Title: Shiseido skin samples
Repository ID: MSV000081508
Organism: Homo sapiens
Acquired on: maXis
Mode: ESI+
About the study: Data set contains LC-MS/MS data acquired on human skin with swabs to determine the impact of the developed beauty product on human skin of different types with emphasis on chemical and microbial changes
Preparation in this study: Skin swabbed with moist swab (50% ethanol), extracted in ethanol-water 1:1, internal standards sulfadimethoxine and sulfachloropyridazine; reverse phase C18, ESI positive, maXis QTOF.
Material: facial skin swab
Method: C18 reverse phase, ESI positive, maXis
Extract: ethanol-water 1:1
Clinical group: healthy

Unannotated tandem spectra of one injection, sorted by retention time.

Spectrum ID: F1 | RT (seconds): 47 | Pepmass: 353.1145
MZ,Int.
95.090,0.03
101.058,0.02
158.121,0.03
175.031,0.04
195.124,0.03
219.053,0.14
220.141,0.02
233.038,0.02
237.063,0.14
238.069,0.04
263.081,0.17
264.086,0.03
281.091,0.08
293.877,0.02
307.107,1.00
308.112,0.12
309.106,0.03
310.115,0.02
END

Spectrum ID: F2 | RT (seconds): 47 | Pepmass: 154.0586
MZ,Int.
87.032,0.05
109.066,0.06
110.028,0.09
110.854,0.02
123.001,0.07
131.971,0.06
132.043,0.06
135.946,0.05
141.049,0.11
142.048,0.07
143.006,0.07
154.059,1.00
END

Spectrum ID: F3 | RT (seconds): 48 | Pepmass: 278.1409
MZ,Int.
91.053,0.01
95.086,0.03
96.090,0.02
118.019,0.01
138.056,0.12
139.058,0.03
141.092,0.01
207.054,0.03
209.068,0.01
212.923,0.01
219.053,0.01
233.070,0.06
237.070,0.03
238.068,0.02
251.081,0.09
251.905,0.01
258.113,0.01
278.139,1.00
END

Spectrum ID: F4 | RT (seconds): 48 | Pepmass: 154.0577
MZ,Int.
110.032,0.08
115.005,0.04
116.978,0.04
125.001,0.06
125.063,0.04
128.042,0.06
132.044,0.16
134.058,0.07
136.100,0.07
141.051,0.05
154.058,1.00
END

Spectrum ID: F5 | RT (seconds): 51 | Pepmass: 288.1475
MZ,Int.
95.088,0.08
123.082,0.02
133.090,0.02
154.076,0.03
156.106,0.02
157.084,0.04
177.111,0.02
183.119,0.04
194.095,0.02
223.113,0.02
228.122,0.28
230.134,0.02
242.138,0.09
243.134,0.02
250.949,0.02
269.163,0.08
270.164,0.06
288.147,1.00
END

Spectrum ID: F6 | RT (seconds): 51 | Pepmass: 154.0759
MZ,Int.
74.975,0.19
96.132,0.12
100.991,0.13
110.032,0.39
113.078,0.17
125.051,0.22
127.982,0.12
131.004,0.15
132.043,1.00
134.056,0.22
137.008,0.11
144.037,0.23
145.055,0.19
150.914,0.13
END

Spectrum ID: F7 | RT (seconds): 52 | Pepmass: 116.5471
MZ,Int.
77.062,0.37
98.061,0.67
114.045,1.00
END

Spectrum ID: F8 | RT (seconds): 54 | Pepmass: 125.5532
MZ,Int.
78.998,0.10
97.006,0.55
99.004,1.00
107.953,0.55
107.969,0.37
109.072,0.47
114.041,0.63
END

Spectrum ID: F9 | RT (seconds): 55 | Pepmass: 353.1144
MZ,Int.
115.007,0.08
157.081,0.04
158.113,0.05
159.123,0.06
175.030,0.05
191.062,0.13
200.920,0.05
207.055,0.05
209.072,0.13
219.054,0.39
237.065,0.70
255.023,0.04
263.083,0.21
281.092,0.11
307.105,1.00
308.115,0.10
333.027,0.07
353.110,0.07
END

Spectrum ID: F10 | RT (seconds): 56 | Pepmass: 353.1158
MZ,Int.
158.117,0.05
163.033,0.03
173.051,0.07
175.027,0.03
193.082,0.03
207.057,0.08
209.074,0.12
210.072,0.04
219.055,0.37
220.072,0.04
237.066,0.61
249.099,0.04
263.076,0.17
264.101,0.03
281.096,0.05
307.107,1.00
308.114,0.09
308.954,0.04
END

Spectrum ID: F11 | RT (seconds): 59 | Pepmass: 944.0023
MZ,Int.
234.932,0.03
549.932,0.05
584.449,0.06
631.105,0.05
710.772,0.04
714.725,0.06
753.486,0.03
769.228,0.04
769.981,0.03
776.542,0.05
808.847,0.05
941.140,0.05
941.569,0.07
943.995,1.00
END

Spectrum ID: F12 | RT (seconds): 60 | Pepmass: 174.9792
MZ,Int.
96.994,0.27
113.073,0.31
135.102,0.18
138.950,0.29
138.964,0.26
151.939,0.23
152.052,0.34
154.059,1.00
154.075,0.96
156.958,0.41
156.981,0.42
157.999,0.31
END

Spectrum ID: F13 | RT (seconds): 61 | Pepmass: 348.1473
MZ,Int.
95.085,0.20
185.170,0.12
190.056,0.15
208.058,0.17
209.069,0.11
210.107,0.07
234.955,0.08
252.957,0.09
253.082,0.09
255.054,0.07
289.178,0.07
291.136,0.08
294.205,0.09
305.123,0.15
306.871,0.10
334.067,0.10
334.110,0.12
348.143,1.00
END

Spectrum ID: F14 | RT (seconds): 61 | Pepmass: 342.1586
MZ,Int.
95.088,0.11
156.062,0.12
163.076,0.09
170.114,0.09
183.175,0.12
184.058,0.13
199.948,0.11
209.019,0.18
227.036,0.08
245.046,0.09
263.091,0.08
270.884,0.10
278.137,0.08
280.155,0.17
297.079,0.08
307.104,0.13
307.153,0.18
342.155,1.00
END

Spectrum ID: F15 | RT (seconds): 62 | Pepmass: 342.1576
MZ,Int.
105.031,0.10
129.101,0.09
157.087,0.14
167.037,0.16
170.117,0.44
196.133,0.09
200.025,0.10
209.075,0.04
227.041,0.22
227.771,0.03
234.884,0.04
251.164,0.09
263.090,0.02
299.166,0.05
307.113,0.09
307.162,0.12
342.157,1.00
END

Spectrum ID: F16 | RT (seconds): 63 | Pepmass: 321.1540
MZ,Int.
116.962,0.03
198.044,0.07
207.032,0.07
209.066,0.05
273.067,0.02
277.112,0.11
279.010,0.06
294.099,0.07
311.932,0.05
318.958,0.05
319.221,0.04
321.155,1.00
END

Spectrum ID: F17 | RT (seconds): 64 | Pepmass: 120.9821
MZ,Int.
84.960,1.00
85.017,0.04
97.027,0.20
100.957,0.16
102.013,0.11
102.970,0.16
116.994,0.16
120.986,0.30
END

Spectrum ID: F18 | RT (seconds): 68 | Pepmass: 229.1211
MZ,Int.
84.043,0.51
116.068,0.07
165.011,0.30
165.062,0.50
183.112,1.00
194.909,0.41
204.967,0.17
END

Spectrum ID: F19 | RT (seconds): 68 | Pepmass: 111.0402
MZ,Int.
79.019,0.55
87.005,0.47
91.090,0.08
97.027,0.45
100.035,1.00
END

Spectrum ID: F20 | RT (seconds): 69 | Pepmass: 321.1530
MZ,Int.
89.059,0.10
157.080,0.08
159.127,0.08
161.096,0.07
177.093,0.10
182.076,0.09
186.998,0.02
189.081,0.02
203.047,0.03
213.039,0.05
234.046,0.06
275.083,0.03
283.013,0.05
301.924,0.05
302.146,0.04
304.959,0.11
321.155,1.00
END

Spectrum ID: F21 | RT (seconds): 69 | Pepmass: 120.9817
MZ,Int.
84.960,1.00
85.964,0.10
102.971,0.88
120.981,0.19
END

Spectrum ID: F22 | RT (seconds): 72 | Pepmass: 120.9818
MZ,Int.
84.959,0.77
102.974,0.41
103.024,0.19
120.982,1.00
END

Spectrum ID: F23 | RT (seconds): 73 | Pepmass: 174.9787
MZ,Int.
117.936,0.14
128.021,0.10
154.056,1.00
156.053,0.13
156.971,0.02
END

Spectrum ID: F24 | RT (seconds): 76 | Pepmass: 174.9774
MZ,Int.
87.046,0.08
111.007,0.07
130.061,0.03
132.039,0.11
138.961,0.08
154.056,1.00
157.977,0.06
158.007,0.13
174.981,0.41
END

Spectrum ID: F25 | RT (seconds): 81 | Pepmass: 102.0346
MZ,Int.
79.017,0.58
84.960,1.00
88.023,0.29
END

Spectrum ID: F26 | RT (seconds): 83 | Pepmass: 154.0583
MZ,Int.
101.029,0.08
106.963,0.10
119.037,0.23
125.004,0.13
131.001,0.10
132.043,0.19
135.943,0.12
141.049,0.17
145.049,0.07
154.057,1.00
END

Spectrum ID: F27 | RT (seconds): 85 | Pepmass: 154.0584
MZ,Int.
97.031,0.01
100.993,0.04
112.998,0.04
119.035,0.09
125.004,0.07
128.040,0.04
131.005,0.06
132.045,0.26
135.945,0.03
141.050,0.07
141.072,0.02
154.057,1.00
END

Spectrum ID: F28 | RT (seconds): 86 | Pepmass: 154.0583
MZ,Int.
100.990,0.02
110.028,0.08
119.036,0.04
132.043,0.31
141.052,0.06
145.059,0.05
149.017,0.04
154.058,1.00
END

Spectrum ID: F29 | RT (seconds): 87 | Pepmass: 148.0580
MZ,Int.
84.961,0.28
130.008,0.16
130.963,0.17
133.012,0.16
139.052,1.00
139.095,0.09
END

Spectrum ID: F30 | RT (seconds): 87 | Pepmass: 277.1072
MZ,Int.
173.082,0.08
189.039,0.07
194.910,0.12
251.927,0.08
266.045,0.10
266.955,0.09
277.105,1.00
END

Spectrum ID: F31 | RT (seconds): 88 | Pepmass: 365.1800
MZ,Int.
303.088,0.06
316.880,0.06
317.038,0.06
317.193,0.08
320.847,0.02
321.084,0.05
331.001,0.09
340.408,0.11
348.178,0.05
363.186,0.03
365.177,1.00
END

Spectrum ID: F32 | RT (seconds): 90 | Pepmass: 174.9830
MZ,Int.
87.044,0.10
96.996,0.11
123.038,0.05
154.058,1.00
154.899,0.04
156.962,0.10
158.004,0.08
163.027,0.11
END

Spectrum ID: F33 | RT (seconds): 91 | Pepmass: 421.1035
MZ,Int.
175.029,0.11
193.047,0.13
218.809,0.08
219.059,0.12
237.065,0.15
242.960,0.12
263.083,0.33
307.109,1.00
308.109,0.08
329.084,0.15
330.103,0.10
331.212,0.07
336.888,0.07
355.193,0.12
393.230,0.08
400.755,0.08
411.125,0.12
419.283,0.07
END

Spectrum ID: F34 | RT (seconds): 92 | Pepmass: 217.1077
MZ,Int.
133.013,0.61
174.967,0.60
180.948,0.81
188.061,0.63
192.987,1.00
199.054,0.38
200.086,0.64
END

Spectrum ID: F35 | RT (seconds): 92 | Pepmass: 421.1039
MZ,Int.
115.079,0.08
173.049,0.10
181.041,0.07
219.050,0.10
220.062,0.05
231.928,0.09
245.081,0.09
263.086,0.10
264.086,0.08
281.085,0.07
285.062,0.07
307.107,1.00
308.112,0.15
329.077,0.09
385.066,0.09
400.936,0.06
402.196,0.08
421.102,0.29
END

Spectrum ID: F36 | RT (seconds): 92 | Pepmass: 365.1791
MZ,Int.
123.117,0.05
151.095,0.12
300.881,0.05
305.138,0.14
321.124,0.03
321.847,0.11
324.185,0.03
336.882,0.09
347.027,0.04
353.899,0.09
363.284,0.07
365.177,1.00
END

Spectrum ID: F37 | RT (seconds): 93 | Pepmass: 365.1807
MZ,Int.
107.086,0.13
131.104,0.13
257.851,0.12
305.013,0.08
312.296,0.07
312.894,0.10
313.268,0.06
313.947,0.03
330.223,0.03
330.380,0.03
335.246,0.08
348.123,0.07
349.185,0.11
351.236,0.12
363.163,0.12
365.179,1.00
END

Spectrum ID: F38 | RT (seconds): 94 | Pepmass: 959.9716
MZ,Int.
261.135,0.41
291.800,0.38
320.923,0.43
328.241,0.27
634.701,0.17
674.860,0.06
713.714,0.35
790.671,0.09
825.956,0.23
826.966,0.28
827.881,0.16
896.614,0.14
902.031,0.27
949.974,0.24
950.996,0.17
957.977,0.42
958.022,0.34
959.968,1.00
END

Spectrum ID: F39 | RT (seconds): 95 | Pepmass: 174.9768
MZ,Int.
132.043,0.27
154.058,1.00
174.979,0.46
END

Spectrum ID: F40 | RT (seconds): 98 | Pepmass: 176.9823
MZ,Int.
89.062,0.29
90.953,0.06
106.995,0.54
107.029,0.05
117.934,0.30
125.001,0.64
128.945,0.23
141.960,0.12
152.028,0.37
159.965,0.34
176.980,1.00
END

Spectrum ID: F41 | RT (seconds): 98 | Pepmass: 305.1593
MZ,Int.
95.089,0.41
155.068,0.21
165.020,0.47
193.037,0.39
194.909,0.44
211.076,0.42
241.893,0.38
261.116,0.23
262.031,0.32
263.904,0.29
275.142,0.32
276.897,0.27
277.111,0.19
287.028,0.15
287.114,0.12
303.135,0.37
305.155,1.00
END

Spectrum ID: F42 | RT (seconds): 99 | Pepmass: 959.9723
MZ,Int.
240.986,0.13
313.916,0.18
341.923,0.12
391.314,0.20
424.487,0.14
448.783,0.13
507.497,0.12
554.720,0.04
554.818,0.04
610.770,0.19
704.796,0.11
743.004,0.10
830.601,0.11
941.057,0.16
957.984,0.29
959.963,1.00
END

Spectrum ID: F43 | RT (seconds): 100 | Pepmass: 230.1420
MZ,Int.
95.086,0.14
96.089,0.06
112.111,0.06
116.067,0.08
118.000,0.06
123.073,0.07
183.035,0.07
213.946,0.05
230.139,1.00
END

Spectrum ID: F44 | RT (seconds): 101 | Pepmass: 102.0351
MZ,Int.
79.017,0.68
88.496,0.05
97.028,1.00
END

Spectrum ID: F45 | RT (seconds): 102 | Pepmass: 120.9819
MZ,Int.
84.958,1.00
84.981,0.38
88.022,0.18
98.985,0.18
102.975,0.26
120.981,0.52
END

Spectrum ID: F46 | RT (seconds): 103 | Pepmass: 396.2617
MZ,Int.
89.060,0.21
95.086,0.19
158.117,1.00
187.106,0.14
219.046,0.12
219.080,0.11
237.061,0.19
239.156,0.42
270.858,0.14
277.045,0.15
299.254,0.12
307.101,0.23
308.103,0.16
343.220,0.12
358.831,0.12
358.954,0.22
368.882,0.15
396.257,0.36
END

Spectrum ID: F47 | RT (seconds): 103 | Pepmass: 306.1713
MZ,Int.
166.084,0.13
191.079,0.16
229.076,0.06
263.082,0.13
279.022,0.04
286.923,0.08
304.146,0.30
306.170,1.00
END

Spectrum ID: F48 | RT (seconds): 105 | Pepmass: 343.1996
MZ,Int.
89.060,0.09
101.059,0.11
163.105,0.14
164.081,0.09
208.135,0.11
239.153,0.11
263.080,0.10
266.916,0.09
281.244,0.10
296.187,0.09
297.896,0.12
307.106,1.00
308.111,0.17
308.237,0.10
310.888,0.09
325.393,0.14
325.995,0.09
340.871,0.12
END

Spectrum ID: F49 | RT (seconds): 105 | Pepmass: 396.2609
MZ,Int.
101.057,0.08
158.118,1.00
159.117,0.20
177.042,0.12
177.120,0.07
186.904,0.12
239.149,0.58
246.987,0.13
263.104,0.14
287.988,0.14
290.897,0.10
307.106,0.15
308.950,0.09
314.844,0.08
351.134,0.15
378.393,0.13
394.150,0.11
396.257,0.43
END

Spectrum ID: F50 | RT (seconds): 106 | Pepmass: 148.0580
MZ,Int.
89.940,0.13
100.988,0.25
119.006,0.17
126.044,0.42
130.013,0.17
138.030,0.29
139.052,1.00
148.059,0.65
END

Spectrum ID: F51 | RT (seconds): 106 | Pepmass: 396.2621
MZ,Int.
134.081,0.12
158.116,1.00
159.116,0.11
239.149,0.37
240.152,0.07
263.080,0.08
305.097,0.08
307.109,0.16
310.905,0.10
311.174,0.07
316.852,0.08
317.986,0.08
351.138,0.22
352.132,0.09
359.254,0.08
375.884,0.12
377.321,0.07
381.209,0.07
END

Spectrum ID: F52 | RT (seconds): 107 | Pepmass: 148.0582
MZ,Int.
97.009,0.07
104.033,0.12
110.974,0.09
117.021,0.07
126.044,0.10
131.077,0.07
134.981,0.05
135.051,0.12
139.052,1.00
144.978,0.06
148.059,0.13
END

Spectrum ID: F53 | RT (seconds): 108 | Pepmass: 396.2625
MZ,Int.
141.094,0.11
158.118,1.00
177.112,0.09
189.044,0.08
223.109,0.05
239.150,0.72
240.150,0.11
261.000,0.07
263.080,0.08
263.122,0.10
303.078,0.10
307.104,0.09
330.135,0.07
351.134,0.34
352.148,0.12
353.140,0.07
377.181,0.07
396.257,0.42
END

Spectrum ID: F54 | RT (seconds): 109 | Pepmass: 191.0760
MZ,Int.
143.999,0.11
146.024,0.10
160.058,0.10
162.009,0.06
167.965,0.04
174.974,0.07
191.076,1.00
END

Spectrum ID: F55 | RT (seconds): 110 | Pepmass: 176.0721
MZ,Int.
106.990,0.02
116.984,0.03
117.934,0.02
125.006,0.03
132.045,0.11
133.975,0.03
154.057,0.19
156.049,0.03
158.001,0.01
163.031,0.03
167.069,0.04
174.019,0.02
176.070,1.00
END

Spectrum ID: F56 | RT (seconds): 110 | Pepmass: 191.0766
MZ,Int.
84.960,0.06
123.034,0.07
125.989,0.08
127.011,0.06
132.043,0.09
145.050,0.09
160.059,0.51
161.051,0.08
162.009,0.11
163.025,0.07
169.064,0.28
173.014,0.08
174.986,0.09
175.031,0.10
181.017,0.06
181.037,0.08
189.047,0.06
191.076,1.00
END

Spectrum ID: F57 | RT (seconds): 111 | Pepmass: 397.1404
MZ,Int.
207.057,0.02
219.055,0.04
263.083,0.11
307.105,0.19
351.133,1.00
352.134,0.12
353.137,0.03
END

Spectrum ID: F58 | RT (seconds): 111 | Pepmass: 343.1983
MZ,Int.
101.059,0.52
105.033,0.62
133.085,0.48
137.081,0.65
145.090,0.53
147.033,0.55
157.085,0.75
163.092,0.53
181.111,1.00
209.079,0.72
224.060,0.70
232.025,0.47
237.144,0.80
238.104,0.42
282.867,0.56
304.213,0.47
313.017,0.45
326.014,0.46
END

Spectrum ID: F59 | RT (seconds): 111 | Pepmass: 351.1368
MZ,Int.
102.061,0.13
138.953,0.13
176.898,0.12
191.117,0.10
218.046,0.12
228.122,0.10
237.068,0.17
238.070,0.10
251.081,0.15
263.102,0.10
290.910,0.13
307.105,0.46
312.027,0.12
331.085,0.10
334.934,0.10
349.055,0.11
349.147,0.43
351.138,1.00
END

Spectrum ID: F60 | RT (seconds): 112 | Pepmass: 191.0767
MZ,Int.
84.965,0.06
130.033,0.09
144.003,0.13
147.054,0.14
151.949,0.06
154.058,0.10
156.959,0.07
160.057,0.72
169.059,0.14
174.975,0.14
175.045,0.10
175.920,0.04
180.038,0.09
189.044,0.05
191.074,1.00
END

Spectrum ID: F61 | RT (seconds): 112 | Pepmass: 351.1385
MZ,Int.
189.042,0.13
215.017,0.03
219.060,0.07
221.022,0.11
263.082,0.16
270.113,0.04
296.862,0.08
306.060,0.04
307.105,0.23
308.297,0.03
314.883,0.08
326.907,0.04
334.161,0.06
349.154,0.11
349.204,0.07
351.141,1.00
END

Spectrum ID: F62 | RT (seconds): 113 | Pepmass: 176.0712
MZ,Int.
104.032,0.01
112.993,0.01
123.039,0.01
125.003,0.02
130.048,0.01
132.044,0.04
136.079,0.01
138.963,0.01
141.048,0.03
144.030,0.01
149.013,0.01
154.057,0.18
157.017,0.01
157.988,0.01
158.004,0.01
159.966,0.01
167.062,0.01
176.071,1.00
END

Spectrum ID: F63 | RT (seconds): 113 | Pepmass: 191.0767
MZ,Int.
84.958,0.14
104.029,0.17
115.073,0.03
125.041,0.13
129.089,0.10
138.045,0.11
144.000,0.16
145.053,0.13
146.038,0.18
147.046,0.17
160.058,0.42
161.051,0.03
162.007,0.35
172.975,0.12
173.029,0.10
191.076,1.00
END

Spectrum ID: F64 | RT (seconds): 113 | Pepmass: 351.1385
MZ,Int.
143.064,0.08
171.115,0.05
215.012,0.05
237.072,0.04
263.078,0.07
269.098,0.04
272.890,0.03
281.090,0.08
300.912,0.04
303.919,0.06
305.094,0.03
307.112,0.18
307.943,0.05
332.162,0.04
332.888,0.05
349.142,0.10
349.184,0.16
351.138,1.00
END

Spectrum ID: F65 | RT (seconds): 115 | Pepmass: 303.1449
MZ,Int.
129.098,0.09
154.100,0.07
176.069,0.11
206.885,0.12
239.011,0.06
276.151,0.06
281.039,0.07
287.083,0.10
301.166,0.07
303.143,1.00
END

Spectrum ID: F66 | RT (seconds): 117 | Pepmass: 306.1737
MZ,Int.
95.089,0.06
117.093,0.06
166.087,0.18
205.099,0.05
206.957,0.05
260.911,0.05
283.910,0.09
286.891,0.02
286.940,0.02
287.111,0.04
289.269,0.04
294.955,0.05
304.150,0.03
306.170,1.00
END

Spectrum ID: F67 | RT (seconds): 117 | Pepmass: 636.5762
MZ,Int.
132.048,0.05
154.057,0.12
176.071,1.00
178.069,0.07
219.055,0.04
263.088,0.05
270.918,0.05
318.019,0.04
327.995,0.04
329.818,0.04
384.946,0.04
388.168,0.04
409.401,0.03
427.823,0.04
438.757,0.04
497.394,0.04
506.317,0.05
546.430,0.05
END

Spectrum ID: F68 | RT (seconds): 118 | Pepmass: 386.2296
MZ,Int.
133.086,0.08
163.084,0.10
189.056,0.13
213.119,0.07
219.060,0.07
238.862,0.08
254.138,0.08
263.078,0.21
289.092,0.08
299.184,0.08
308.108,0.07
314.854,0.07
339.167,0.07
343.220,0.08
351.131,1.00
352.137,0.13
367.159,0.11
369.382,0.11
END

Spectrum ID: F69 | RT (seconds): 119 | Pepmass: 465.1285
MZ,Int.
133.087,0.04
207.052,0.04
219.053,0.11
233.926,0.04
245.072,0.05
263.078,0.15
290.893,0.05
307.105,0.19
313.185,0.06
346.957,0.05
350.154,0.06
350.882,0.05
351.133,1.00
352.133,0.19
373.115,0.20
374.117,0.06
425.165,0.06
465.124,0.09
END

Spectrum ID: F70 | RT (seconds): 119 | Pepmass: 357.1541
MZ,Int.
123.024,0.16
139.053,0.18
167.050,0.13
168.994,0.12
170.044,0.15
198.114,0.14
200.109,0.26
229.125,0.12
243.022,0.16
249.087,0.13
272.884,0.13
278.965,0.13
293.124,0.20
310.903,0.17
337.142,1.00
337.202,0.15
337.948,0.16
341.213,0.14
END

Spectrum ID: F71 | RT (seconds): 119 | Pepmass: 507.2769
MZ,Int.
103.040,0.22
186.131,0.17
280.155,1.00
281.160,0.53
286.154,0.28
306.095,0.21
308.191,0.17
316.849,0.15
335.168,0.24
351.141,0.15
412.081,0.24
418.824,0.15
421.343,0.24
463.287,0.54
464.281,0.16
497.261,0.18
499.001,0.16
507.276,0.51
END

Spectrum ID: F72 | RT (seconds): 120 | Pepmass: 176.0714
MZ,Int.
110.031,0.01
123.039,0.01
132.044,0.07
137.015,0.01
141.047,0.01
145.022,0.01
145.051,0.01
149.013,0.01
154.057,0.18
155.062,0.01
156.055,0.01
176.070,1.00
END

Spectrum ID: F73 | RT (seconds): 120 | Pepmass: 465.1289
MZ,Int.
145.019,0.05
201.043,0.05
219.059,0.10
237.074,0.07
245.073,0.05
263.081,0.16
264.081,0.05
307.111,0.08
351.081,0.05
351.134,1.00
352.134,0.29
353.125,0.06
369.923,0.05
373.115,0.08
376.111,0.07
419.147,0.08
446.871,0.10
465.130,0.21
END

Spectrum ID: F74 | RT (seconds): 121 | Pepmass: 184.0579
MZ,Int.
93.068,0.15
102.945,0.24
125.060,0.21
125.986,0.34
131.974,0.40
134.975,0.17
153.032,0.25
159.984,0.26
160.988,0.43
162.008,0.27
162.042,0.31
166.109,0.20
172.065,0.21
172.986,0.14
177.980,0.24
184.055,1.00
END
